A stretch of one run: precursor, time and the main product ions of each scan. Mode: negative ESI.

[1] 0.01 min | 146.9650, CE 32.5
(61.9869,100)

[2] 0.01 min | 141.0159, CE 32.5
(59.0124,100)

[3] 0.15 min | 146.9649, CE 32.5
(61.9869,100)

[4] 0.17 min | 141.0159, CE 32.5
(59.0124,100)

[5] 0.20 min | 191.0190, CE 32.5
(57.0331,5)
(85.0280,28)
(87.0073,42)
(111.0074,100)
(129.0181,7)
(191.0191,15)

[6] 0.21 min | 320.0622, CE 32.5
(86.0232,6)
(110.0234,100)
(111.0074,11)
(128.0340,25)
(172.0605,4)
(216.0504,5)
(240.0509,24)

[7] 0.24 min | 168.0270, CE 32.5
(78.9576,100)
(100.0390,34)
(168.0270,51)

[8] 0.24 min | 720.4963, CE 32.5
(92.9267,100)
(94.9235,84)
(138.1348,13)
(196.0749,16)
(210.8419,17)
(224.8557,13)
(266.8040,18)

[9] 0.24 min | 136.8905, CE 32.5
(78.9576,100)

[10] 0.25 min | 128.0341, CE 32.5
(51.9304,2)
(59.0125,4)
(60.0157,3)
(82.0281,4)
(86.0234,4)
(92.1014,3)
(97.9788,2)
(128.0342,100)

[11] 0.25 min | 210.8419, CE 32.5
(92.9266,99)
(94.9237,100)

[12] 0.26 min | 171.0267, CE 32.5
(89.0230,100)

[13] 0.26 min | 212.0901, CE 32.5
(88.0390,5)
(130.0861,100)

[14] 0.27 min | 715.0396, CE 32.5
(59.0124,21)
(92.9267,15)
(94.9237,11)
(116.9710,4)
(141.0159,100)
(223.0202,14)
(304.9399,10)
(305.0234,11)
(386.9430,10)

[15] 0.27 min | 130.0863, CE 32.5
(88.0389,6)
(130.0861,100)

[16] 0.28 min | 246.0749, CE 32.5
(72.0076,8)
(92.9266,4)
(147.0442,32)
(164.0707,100)

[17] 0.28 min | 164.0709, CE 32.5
(72.0076,43)
(104.0338,10)
(147.0441,100)
(164.0706,57)

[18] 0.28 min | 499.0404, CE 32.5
(59.0126,12)
(89.0230,100)
(92.0989,10)
(92.9267,27)
(94.9237,80)
(96.9209,22)
(118.9679,11)
(141.0158,10)
(171.0267,94)
(176.9091,7)
(234.8669,10)
(236.8652,26)
(258.8474,8)
(260.8920,15)
(291.7100,8)
(300.8417,11)
(325.3337,9)
(326.3163,8)
(420.2856,8)

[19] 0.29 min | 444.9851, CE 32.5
(59.0124,8)
(116.9712,100)
(141.0158,12)

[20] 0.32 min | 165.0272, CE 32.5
(83.0236,100)

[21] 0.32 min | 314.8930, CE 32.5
(92.9266,100)
(116.9712,4)
(150.8854,6)

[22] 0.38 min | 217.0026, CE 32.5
(59.0124,100)
(78.9576,58)
(94.9238,9)
(96.9682,96)
(174.9913,28)
(198.9163,9)
(217.0026,19)

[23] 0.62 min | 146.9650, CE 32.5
(61.9869,100)

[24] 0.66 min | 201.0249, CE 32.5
(59.0124,100)
(157.0347,8)
(158.8919,4)
(159.0150,5)
(201.0249,18)

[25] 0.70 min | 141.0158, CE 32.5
(59.0124,100)

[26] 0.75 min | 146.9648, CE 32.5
(61.9869,100)

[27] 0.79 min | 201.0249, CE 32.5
(59.0124,100)
(157.0347,9)
(201.0252,17)

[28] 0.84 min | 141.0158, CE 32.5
(59.0124,100)

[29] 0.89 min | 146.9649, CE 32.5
(61.9869,100)

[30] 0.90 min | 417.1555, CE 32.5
(59.0124,100)

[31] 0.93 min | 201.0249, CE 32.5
(59.0124,100)
(157.0347,6)
(201.0253,17)

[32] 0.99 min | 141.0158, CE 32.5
(59.0124,100)

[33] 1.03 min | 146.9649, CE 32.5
(61.9869,100)

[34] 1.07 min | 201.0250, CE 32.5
(59.0124,100)
(99.9243,7)
(157.0347,5)
(201.0251,21)

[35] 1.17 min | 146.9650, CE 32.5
(61.9869,100)

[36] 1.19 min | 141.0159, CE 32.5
(59.0124,100)

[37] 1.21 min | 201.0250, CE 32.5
(59.0124,100)
(99.9244,4)
(157.0345,9)
(201.0248,15)

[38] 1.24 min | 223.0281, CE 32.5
(74.9895,4)
(123.1620,3)
(190.0427,3)
(201.1145,3)
(223.0280,100)

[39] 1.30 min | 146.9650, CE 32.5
(61.9869,100)

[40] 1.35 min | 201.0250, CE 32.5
(59.0124,100)
(99.9242,10)
(157.0345,7)
(201.0251,15)

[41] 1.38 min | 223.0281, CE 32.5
(54.6240,3)
(64.4287,3)
(67.3264,4)
(69.7404,4)
(82.7220,5)
(111.3109,5)
(128.2536,5)
(223.0276,100)

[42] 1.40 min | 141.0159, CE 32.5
(59.0124,100)

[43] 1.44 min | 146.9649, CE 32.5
(61.9869,100)

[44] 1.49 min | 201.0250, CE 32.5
(59.0124,100)
(99.9243,7)
(157.0346,6)
(201.0248,16)

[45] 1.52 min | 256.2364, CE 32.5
(66.0690,5)
(67.9001,4)
(101.0425,5)
(104.9801,5)
(159.1912,5)
(188.7711,5)
(256.2366,100)

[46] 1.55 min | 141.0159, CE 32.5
(59.0124,100)

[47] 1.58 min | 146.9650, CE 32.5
(61.9869,100)

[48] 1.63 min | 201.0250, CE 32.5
(59.0124,100)
(99.9243,12)
(157.0349,8)
(201.0248,19)

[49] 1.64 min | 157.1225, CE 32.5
(57.0329,3)
(57.9608,2)
(59.0123,9)
(90.8826,2)
(97.0642,3)
(98.9378,3)
(111.0802,2)
(113.0956,10)
(113.9250,10)
(139.0747,4)
(157.1223,100)

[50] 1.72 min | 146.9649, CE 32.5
(61.9869,100)

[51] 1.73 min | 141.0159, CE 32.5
(59.0124,100)

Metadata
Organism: Homo sapiens
Acquired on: Thermo Q Exactive Orbitrap
Run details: strain: A375; method: negative ion mode, C18 reversed phase; material: melanoma cells; extract: methanol; chromatography: Reversed phase; Phenomenex Kinetex C18 (30 x 2.1mm,1.7 um)
Study: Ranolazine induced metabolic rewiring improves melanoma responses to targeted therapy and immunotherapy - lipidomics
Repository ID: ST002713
